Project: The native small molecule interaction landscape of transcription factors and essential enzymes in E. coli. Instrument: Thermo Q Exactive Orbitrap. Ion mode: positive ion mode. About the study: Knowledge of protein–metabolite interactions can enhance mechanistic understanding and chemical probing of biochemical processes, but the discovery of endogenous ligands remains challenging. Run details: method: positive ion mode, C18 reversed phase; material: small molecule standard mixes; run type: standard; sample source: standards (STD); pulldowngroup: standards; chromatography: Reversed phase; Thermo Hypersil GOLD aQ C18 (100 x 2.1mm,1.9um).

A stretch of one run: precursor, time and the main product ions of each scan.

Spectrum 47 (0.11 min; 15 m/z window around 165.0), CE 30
55.935;57
56.943;29
71.930;21
72.938;64
90.948;100
104.964;27
105.935;53
108.958;37
116.966;24
118.943;22
122.974;24
123.945;91
125.961;18
130.981;33
132.958;43
134.974;18
136.953;40
144.997;17
148.989;13
149.961;15
150.969;28
159.013;37

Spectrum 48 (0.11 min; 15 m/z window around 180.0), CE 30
51.941;31
55.935;18
61.011;27
67.936;20
72.938;38
79.022;44
90.948;53
102.948;30
114.948;17
116.966;18
119.951;35
125.961;19
130.981;17
132.959;67
134.956;59
136.953;23
150.951;100
152.967;60
159.013;34
163.977;42
168.961;55
177.956;47

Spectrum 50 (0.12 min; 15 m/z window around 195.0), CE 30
51.941;15
55.935;17
72.938;20
89.060;38
90.948;27
102.948;18
132.959;33
134.956;16
136.953;14
145.966;28
150.951;24
152.966;17
163.977;58
168.962;16
174.985;15
177.956;100
181.988;17
184.969;21
186.935;15
189.001;19
190.998;14
191.972;28

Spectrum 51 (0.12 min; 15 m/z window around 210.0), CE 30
51.941;24
55.935;32
71.050;14
72.938;30
90.948;38
99.044;26
116.963;16
132.958;23
134.974;20
136.953;12
141.000;21
150.951;12
163.977;15
176.984;15
177.956;19
179.000;39
180.961;12
186.948;21
196.933;100
201.922;18
203.016;14
203.938;14

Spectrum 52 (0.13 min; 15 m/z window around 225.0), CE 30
51.941;6
55.935;5
72.938;7
84.960;12
90.948;5
93.070;6
95.050;4
141.000;4
165.055;4
192.910;7
196.932;23
198.928;4
201.922;4
208.883;7
209.892;4
210.921;5
220.884;7
222.932;6
222.960;5
223.931;5
224.128;9
224.927;100

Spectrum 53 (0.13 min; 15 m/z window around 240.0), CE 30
55.935;4
72.938;5
90.948;3
180.888;12
196.932;3
197.890;7
198.899;4
206.888;4
207.887;3
208.883;27
215.901;9
224.898;13
224.927;12
225.898;9
226.893;100
227.895;2
236.878;8

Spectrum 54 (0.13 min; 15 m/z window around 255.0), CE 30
51.941;54
55.935;60
57.936;28
72.938;61
90.948;34
180.888;44
197.891;44
202.911;24
208.883;63
209.891;30
215.902;62
218.868;41
220.884;36
224.898;35
224.927;80
226.894;67
227.895;40
236.878;30
244.859;30
244.888;25
252.922;24
253.880;100

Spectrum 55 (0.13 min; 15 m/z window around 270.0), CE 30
51.941;10
55.935;10
72.938;10
180.888;19
197.891;16
198.898;6
208.883;43
209.890;6
213.885;5
215.902;16
218.868;11
219.875;11
224.898;9
224.927;8
225.896;8
226.893;100
227.894;8
236.878;22
253.880;21
254.888;37
264.872;35
267.896;5

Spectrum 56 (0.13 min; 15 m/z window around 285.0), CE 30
51.941;25
55.935;17
72.938;17
89.060;13
180.888;22
197.891;20
208.883;56
209.892;13
215.901;19
218.869;19
219.875;20
224.927;16
225.887;14
226.893;100
236.878;28
253.880;33
254.888;40
264.873;57
267.896;12
274.909;26
276.875;13
282.883;60

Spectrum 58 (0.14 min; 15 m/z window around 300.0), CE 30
51.941;29
55.935;19
72.938;17
90.948;15
180.888;14
197.891;14
208.883;48
215.902;14
218.868;31
219.875;22
224.899;17
224.926;13
225.882;14
226.893;100
236.878;30
253.881;17
254.888;38
264.873;62
274.909;15
276.875;14
282.883;64
295.891;28

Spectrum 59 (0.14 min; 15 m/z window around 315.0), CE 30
51.941;27
72.938;17
77.042;13
91.058;15
93.037;22
180.888;20
208.883;59
218.868;19
224.898;16
224.928;13
226.893;100
236.877;32
254.888;47
264.873;23
276.874;14
282.883;20
287.832;31
298.823;25
302.819;29
308.807;56
308.900;18
314.819;55

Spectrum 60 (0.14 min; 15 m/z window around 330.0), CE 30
51.941;18
77.042;16
91.058;16
93.037;31
134.956;17
150.951;28
178.946;23
196.932;15
196.957;29
208.883;27
224.927;24
226.893;40
236.878;18
254.888;21
264.873;37
282.883;35
286.873;36
296.856;33
297.815;25
308.857;35
314.867;100
329.323;18
